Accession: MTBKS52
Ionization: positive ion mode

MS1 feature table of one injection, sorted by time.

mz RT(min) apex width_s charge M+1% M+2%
202.013 9.58 6.1e0 2 - - -
159.977 9.59 1.5e1 5 - - -
258.895 9.60 1.1e1 5 - - -
143.966 9.61 2.1e1 8 - - -
114.974 9.61 1.0e1 4 - - -
107.077 9.61 8.1e0 5 - - -
153.994 9.62 9.6e0 2 - - -
144.991 9.62 9.1e0 4 - - -
112.519 9.63 1.3e1 6 - - -
149.954 9.63 7.7e0 4 - - -
115.967 9.64 2.3e1 10 - - -
169.981 9.64 1.1e1 3 - - -
112.962 9.65 1.3e1 4 - - -
165.993 9.65 9.1e0 4 - - -
243.890 9.65 8.8e0 4 - - -
110.522 9.65 7.1e0 11 - - -
128.959 9.66 4.3e1 5 - - -
184.991 9.67 2.2e1 3 - - -
117.963 9.67 1.2e1 9 - - -
145.962 9.69 1.0e1 7 - - -
241.897 9.70 2.4e1 6 - - -
142.956 9.70 7.3e0 6 - - -
100.014 9.70 7.1e0 6 - - -
102.096 9.71 1.9e1 2 - - -
137.987 9.71 6.1e0 5 - - -
128.956 9.72 4.3e1 9 - - -
154.999 9.72 3.8e1 13 - - -
169.978 9.72 1.4e1 3 - - -
275.197 9.72 7.1e0 5 - - -
186.964 9.75 3.2e1 13 - - -
163.991 9.76 9.1e0 4 - - -
112.959 9.76 9.1e0 5 - - -
129.963 9.77 5.1e0 3 - - -
201.011 9.78 3.5e1 5 - - -
139.994 9.78 2.9e1 3 - - -
114.973 9.78 1.0e1 6 - - -
100.012 9.78 7.1e0 5 - - -
282.913 9.78 5.1e0 4 - - -
184.987 9.79 1.7e1 9 - - -
102.093 9.80 2.1e1 3 - - -
143.965 9.82 2.6e1 4 - - -
165.991 9.82 1.0e1 4 - - -
156.006 9.83 1.0e1 4 - - -
147.971 9.83 5.1e0 5 - - -
112.965 9.84 1.3e1 4 - - -
172.001 9.84 8.1e0 4 - - -
113.018 9.85 1.4e1 5 - - -
117.965 9.85 1.0e1 6 - - -
303.892 9.85 1.0e1 5 - - -
201.014 9.87 3.0e1 11 - - -
242.895 9.87 6.1e0 8 - - -
111.986 9.88 2.3e1 9 - - -
130.008 9.89 6.1e0 4 - - -
111.524 9.89 2.1e1 20 - - -
139.991 9.90 3.6e1 8 - - -
159.969 9.90 8.6e0 5 - - -
186.963 9.91 3.0e1 3 - - -
185.992 9.91 1.8e1 18 - - -
140.994 9.91 1.2e1 5 - - -
125.970 9.91 5.1e0 5 - - -
115.965 9.92 2.1e1 6 - - -
143.962 9.94 2.2e1 3 - - -
107.071 9.96 8.1e0 5 - - -
110.518 9.96 5.1e0 4 - - -
155.002 9.99 3.5e1 7 - - -
144.992 9.99 7.1e0 4 - - -
186.968 10.00 3.6e1 6 - - -
241.890 10.00 2.5e1 5 - - -
111.986 10.00 2.3e1 12 - - -
102.094 10.00 1.9e1 18 - - -
139.996 10.01 2.8e1 4 - - -
142.997 10.01 6.0e0 4 - - -
124.958 10.01 5.1e0 7 - - -
111.520 10.02 1.5e1 7 - - -
101.511 10.04 1.0e1 6 - - -
156.990 10.05 1.0e1 6 - - -
126.964 10.05 1.0e1 4 - - -
100.014 10.05 9.1e0 19 - - -
146.987 10.05 6.1e0 5 - - -
101.075 10.07 7.1e0 4 - - -
182.987 10.08 3.6e1 4 - - -
156.015 10.08 7.1e0 4 - - -
183.988 10.09 9.0e0 4 - - -
110.022 10.10 4.3e1 78 - - -
125.966 10.10 5.1e0 7 - - -
446.262 10.11 8.1e0 8 - - -
137.989 10.11 8.1e0 2 - - -
241.889 10.12 1.9e1 4 - - -
346.300 10.12 1.6e1 4 - - -
113.019 10.13 1.6e1 7 - - -
147.963 10.13 8.1e0 2 - - -
208.950 10.13 5.1e0 5 - - -
184.991 10.14 2.3e1 3 - - -
112.519 10.15 1.5e1 15 - - -
171.993 10.15 9.1e0 5 - - -
701.365 10.15 5.1e0 4 - - -
182.986 10.16 3.1e1 5 - - -
185.987 10.16 1.7e1 8 - - -
354.284 10.16 2.1e1 3 - - -
140.996 10.16 1.4e1 6 - - -
112.960 10.16 1.1e1 4 - - -
241.898 10.18 2.0e1 4 - - -
165.984 10.18 1.0e1 6 - - -
101.074 10.18 9.1e0 6 - - -
515.314 10.18 5.1e0 4 - - -
497.314 10.19 3.4e1 4 - - -
731.298 10.19 2.0e1 9 - - -
140.965 10.19 7.2e0 3 - - -
154.999 10.20 3.6e1 8 - - -
366.147 10.20 1.2e1 6 - - -
100.018 10.20 6.2e0 4 - - -
261.223 10.21 1.4e1 3 - - -
143.966 10.22 1.8e1 8 - - -
112.523 10.22 1.3e1 14 - - -
165.991 10.22 9.1e0 3 - - -
360.329 10.23 1.0e1 3 - - -
699.364 10.24 2.6e1 8 - - -
128.954 10.25 3.3e1 5 - - -
158.002 10.25 9.6e0 5 - - -
156.993 10.25 6.1e0 7 - - -
182.982 10.26 3.7e1 5 - - -
142.966 10.26 1.3e1 3 - - -
112.964 10.27 1.4e1 7 - - -
145.963 10.27 7.7e0 4 - - -
115.966 10.28 2.3e1 10 - - -
159.970 10.28 1.0e1 6 - - -
102.132 10.28 5.1e0 4 - - -
730.294 10.29 2.4e1 6 - - -
111.983 10.29 2.0e1 11 - - -
141.000 10.29 1.3e1 5 - - -
101.511 10.29 5.1e0 5 - - -
354.279 10.30 1.5e1 3 - - -
139.993 10.31 3.2e1 6 - - -
366.159 10.31 1.5e1 4 - - -
201.016 10.32 2.7e1 6 - - -
143.963 10.32 2.2e1 7 - - -
144.980 10.33 7.1e0 4 - - -
155.005 10.35 3.4e1 4 - - -
185.992 10.35 1.6e1 4 - - -
101.014 10.35 6.1e0 4 - - -
101.515 10.35 6.1e0 5 - - -
186.965 10.36 3.0e1 6 - - -
171.999 10.36 6.1e0 4 - - -
184.991 10.38 2.1e1 5 - - -
102.094 10.38 1.7e1 8 - - -
520.271 10.38 2.8e1 4 - - -
390.346 10.38 6.1e0 5 - - -
114.967 10.38 5.3e0 3 - - -
100.014 10.39 1.5e1 3 - - -
110.521 10.39 5.1e0 4 - - -
111.986 10.40 1.9e1 7 - - -
112.519 10.41 1.3e1 8 - - -
492.277 10.41 9.1e0 7 - - -
144.987 10.41 8.3e0 3 - - -
335.263 10.42 3.1e1 5 - - -
201.009 10.42 2.5e1 3 - - -
182.989 10.43 4.4e1 9 - - -
335.259 10.43 2.6e1 6 - - -
145.960 10.44 1.2e1 3 - - -
701.341 10.44 1.0e1 3 - - -
102.131 10.44 5.1e0 3 - - -
568.232 10.44 6.1e0 5 - - -
275.207 10.45 7.1e0 5 - - -
223.991 10.46 1.2e1 7 - - -
243.213 10.46 7.1e0 3 - - -
262.231 10.47 9.1e0 4 - - -
115.968 10.48 2.4e1 14 - - -
186.965 10.49 3.2e1 4 - - -
695.412 10.49 3.0e1 4 - - -
659.361 10.49 2.6e1 6 - - -
184.987 10.49 2.2e1 4 - - -
101.074 10.49 1.0e1 5 - - -
293.218 10.49 2.0e1 4 - - -
367.652 10.49 1.5e1 6 - - -
660.377 10.49 1.1e1 4 - - -
731.296 10.50 3.5e1 9 - - -
335.265 10.50 3.2e1 5 - - -
261.229 10.50 2.9e1 9 - - -
113.017 10.50 1.3e1 6 - - -
117.960 10.50 1.2e1 5 - - -
366.143 10.51 1.6e1 4 - - -
165.988 10.51 1.0e1 5 - - -
110.523 10.51 8.1e0 4 - - -
112.524 10.52 1.1e1 7 - - -
242.890 10.52 5.7e0 4 - - -
142.965 10.54 1.0e1 3 - - -
354.275 10.55 2.8e1 3 - - -
111.983 10.55 1.7e1 8 - - -
275.206 10.56 9.1e0 5 - - -
184.992 10.57 2.0e1 6 - - -
113.021 10.57 1.2e1 4 - - -
145.957 10.57 1.2e1 4 - - -
102.092 10.58 1.7e1 8 - - -
114.019 10.58 8.1e0 2 - - -
102.016 10.58 6.5e0 6 - - -
185.990 10.59 1.5e1 7 - - -
366.162 10.59 1.0e1 3 - - -
125.966 10.59 7.1e0 3 - - -
163.997 10.60 7.1e0 6 - - -
153.990 10.60 7.1e0 6 - - -
239.888 10.60 5.1e0 4 - - -
144.988 10.61 8.1e0 9 - - -
112.521 10.63 1.2e1 5 - - -
112.966 10.63 1.1e1 5 - - -
113.017 10.63 1.1e1 4 - - -
477.288 10.64 2.5e1 2 - - -
158.009 10.64 8.1e0 3 - - -
143.001 10.64 7.1e0 6 - - -
130.016 10.65 6.1e0 5 - - -
149.034 10.65 5.1e0 3 - - -
155.002 10.66 3.6e1 9 - - -
102.095 10.67 1.3e1 4 - - -
368.158 10.67 1.1e1 4 - - -
595.299 10.67 6.1e0 4 - - -
733.274 10.67 5.1e0 4 - - -
147.972 10.68 7.1e0 4 - - -
412.213 10.69 5.1e0 5 - - -
186.963 10.70 3.7e1 8 - - -
110.528 10.70 6.7e0 7 - - -
158.005 10.70 6.1e0 3 - - -
130.972 10.71 2.4e1 14 - - -
140.963 10.71 7.3e0 5 - - -
699.370 10.71 2.9e1 7 - - -
569.269 10.71 6.1e0 4 - - -
367.153 10.72 1.2e1 5 - - -
115.970 10.73 2.5e1 18 - - -
101.508 10.74 6.1e0 8 - - -
201.013 10.75 2.7e1 6 - - -
112.520 10.75 1.5e1 18 - - -
165.993 10.76 1.6e1 8 - - -
112.963 10.77 9.1e0 6 - - -
497.303 10.77 8.1e0 4 - - -
154.996 10.77 2.9e1 2 - - -
145.962 10.79 1.2e1 6 - - -
700.378 10.79 5.1e0 3 - - -
241.889 10.80 2.0e1 7 - - -
201.015 10.80 2.0e1 5 - - -
125.968 10.80 7.1e0 7 - - -
178.991 10.80 5.1e0 5 - - -
139.992 10.82 4.2e1 16 - - -
278.226 10.82 2.5e1 6 - - -
142.972 10.82 1.4e1 3 - - -
143.964 10.85 2.9e1 3 - - -
111.983 10.85 1.4e1 7 - - -
110.021 10.86 3.9e1 29 - - -
145.956 10.88 1.3e1 4 - - -
182.984 10.88 3.8e1 5 - - -
117.968 10.88 8.1e0 4 - - -
130.973 10.89 2.1e1 5 - - -
143.961 10.89 1.9e1 2 - - -
241.894 10.90 2.0e1 5 - - -
100.013 10.92 1.1e1 11 - - -
282.919 10.92 6.1e0 4 - - -
142.969 10.93 9.2e0 6 - - -
158.967 10.95 4.4e1 16 - - -
139.992 10.95 3.4e1 5 - - -
128.959 10.96 2.7e1 5 - - -
109.027 10.96 5.1e0 4 - - -
184.993 10.97 2.1e1 9 - - -
259.210 10.97 6.1e0 4 - - -
334.253 10.98 4.1e1 12 - - -
201.011 10.99 2.6e1 9 - - -
101.075 10.99 1.0e1 10 - - -
140.999 11.00 1.4e1 5 - - -
282.909 11.00 6.1e0 4 - - -
469.242 11.01 1.4e1 3 - - -
561.191 11.01 9.7e0 3 - - -
101.507 11.01 7.1e0 3 - - -
100.511 11.02 3.3e1 82 - - -
130.969 11.02 2.9e1 12 - - -
112.519 11.02 1.1e1 4 - - -
100.008 11.02 7.1e0 7 - - -
112.965 11.04 1.0e1 3 - - -
487.254 11.04 3.2e1 5 - - -
158.010 11.04 8.1e0 4 - - -
145.958 11.06 1.2e1 7 - - -
184.990 11.07 3.6e1 4 - - -
182.990 11.07 3.1e1 4 - - -
115.969 11.07 2.8e1 8 - - -
130.972 11.07 1.9e1 3 - - -
137.973 11.07 6.1e0 4 - - -
110.528 11.07 5.1e0 7 - - -
155.004 11.08 3.3e1 7 - - -
223.998 11.08 1.6e1 5 - - -
291.200 11.08 7.1e0 6 - - -
284.916 11.08 6.1e0 3 - - -
139.991 11.09 3.9e1 4 - - -
559.193 11.09 8.1e0 4 - - -
117.961 11.10 1.3e1 6 - - -
102.092 11.10 9.1e0 3 - - -
184.987 11.13 3.2e1 4 - - -
178.989 11.13 7.1e0 4 - - -
542.325 11.13 7.1e0 5 - - -
633.206 11.14 2.4e1 7 - - -
278.224 11.14 2.0e1 6 - - -
632.215 11.14 1.5e1 8 - - -
288.637 11.15 7.1e0 3 - - -
101.013 11.15 8.1e0 10 - - -
114.025 11.15 5.1e0 2 - - -
111.523 11.16 2.7e1 36 - - -
452.238 11.16 1.6e1 4 - - -
102.096 11.17 1.9e1 6 - - -
110.524 11.18 7.1e0 7 - - -
165.988 11.20 1.0e1 5 - - -
143.963 11.20 2.1e1 5 - - -
113.018 11.20 1.8e1 10 - - -
185.992 11.20 1.2e1 6 - - -
102.092 11.21 1.7e1 8 - - -
100.014 11.21 8.1e0 8 - - -
498.323 11.23 1.0e1 3 - - -
479.311 11.24 3.0e1 4 - - -
532.351 11.24 1.1e1 4 - - -
169.986 11.25 9.1e0 6 - - -
471.136 11.25 5.3e0 3 - - -
558.174 11.26 3.3e1 3 - - -
452.246 11.26 1.3e1 7 - - -
337.278 11.27 2.3e1 9 - - -
559.176 11.27 2.0e1 6 - - -
113.018 11.27 1.8e1 10 - - -
281.095 11.27 1.3e1 3 - - -
497.308 11.28 2.3e1 6 - - -
184.991 11.31 3.4e1 11 - - -
126.966 11.31 6.1e0 5 - - -
581.284 11.31 5.4e0 3 - - -
143.963 11.32 2.0e1 10 - - -
507.278 11.33 2.4e1 3 - - -
336.267 11.33 2.4e1 6 - - -
100.016 11.33 1.3e1 7 - - -
102.130 11.33 5.5e0 4 - - -
443.171 11.33 5.1e0 4 - - -
130.969 11.34 1.8e1 3 - - -
145.957 11.34 1.2e1 11 - - -
482.334 11.34 9.1e0 3 - - -
577.217 11.35 7.0e0 5 - - -
114.969 11.36 9.1e0 6 - - -
563.176 11.37 1.1e1 4 - - -
115.968 11.37 2.3e1 14 - - -
165.992 11.37 1.7e1 4 - - -
561.171 11.37 1.4e1 4 - - -
287.631 11.37 1.2e1 8 - - -
241.891 11.38 2.3e1 5 - - -
635.197 11.38 2.1e1 7 - - -
130.966 11.38 1.7e1 6 - - -
139.996 11.39 3.2e1 4 - - -
489.256 11.39 1.6e1 4 - - -
186.966 11.40 3.1e1 5 - - -
633.199 11.40 2.1e1 6 - - -
452.250 11.42 2.5e1 4 - - -
580.293 11.42 2.6e1 6 - - -
337.275 11.42 2.0e1 3 - - -
141.000 11.42 1.5e1 5 - - -
128.954 11.43 2.7e1 11 - - -
101.509 11.43 6.1e0 4 - - -
505.260 11.44 1.8e1 6 - - -
572.233 11.44 6.1e0 5 - - -
259.216 11.45 1.0e1 4 - - -
139.994 11.46 3.8e1 4 - - -
130.973 11.46 2.2e1 4 - - -
619.266 11.46 1.3e1 3 - - -
563.168 11.46 6.1e0 6 - - -
635.204 11.47 1.5e1 5 - - -
153.989 11.47 8.1e0 7 - - -
507.267 11.48 1.5e1 3 - - -
182.983 11.48 4.2e1 8 - - -
469.248 11.49 3.7e1 3 - - -
532.351 11.49 3.1e1 8 - - -
261.227 11.49 2.8e1 6 - - -
488.255 11.50 3.1e1 9 - - -
241.888 11.50 1.8e1 6 - - -
580.305 11.50 1.3e1 5 - - -
149.956 11.50 5.6e0 4 - - -
143.962 11.51 2.5e1 6 - - -
497.318 11.51 1.9e1 8 - - -
507.276 11.51 1.6e1 5 - - -
101.010 11.51 6.1e0 5 - - -
597.314 11.52 2.0e1 7 - - -
111.985 11.52 1.7e1 6 - - -
130.968 11.53 1.4e1 3 - - -
619.273 11.53 1.3e1 4 - - -
145.959 11.53 1.0e1 4 - - -
288.629 11.53 1.0e1 7 - - -
110.523 11.53 6.2e0 9 - - -
110.021 11.53 4.3e1 107 - - -
527.241 11.53 1.4e1 4 - - -
453.249 11.53 6.1e0 4 - - -
128.958 11.54 1.8e1 4 - - -
112.520 11.54 1.7e1 25 - - -
159.975 11.54 6.5e0 3 - - -
184.988 11.56 3.1e1 6 - - -
354.275 11.56 2.7e1 9 - - -
470.249 11.56 1.0e1 5 - - -
201.017 11.57 1.8e1 7 - - -
102.128 11.57 6.1e0 5 - - -
182.989 11.58 2.9e1 4 - - -
337.286 11.58 2.6e1 6 - - -
101.074 11.59 1.1e1 7 - - -
117.970 11.59 9.1e0 5 - - -
156.987 11.59 9.1e0 6 - - -
130.971 11.59 2.1e1 6 - - -
128.954 11.59 1.9e1 3 - - -
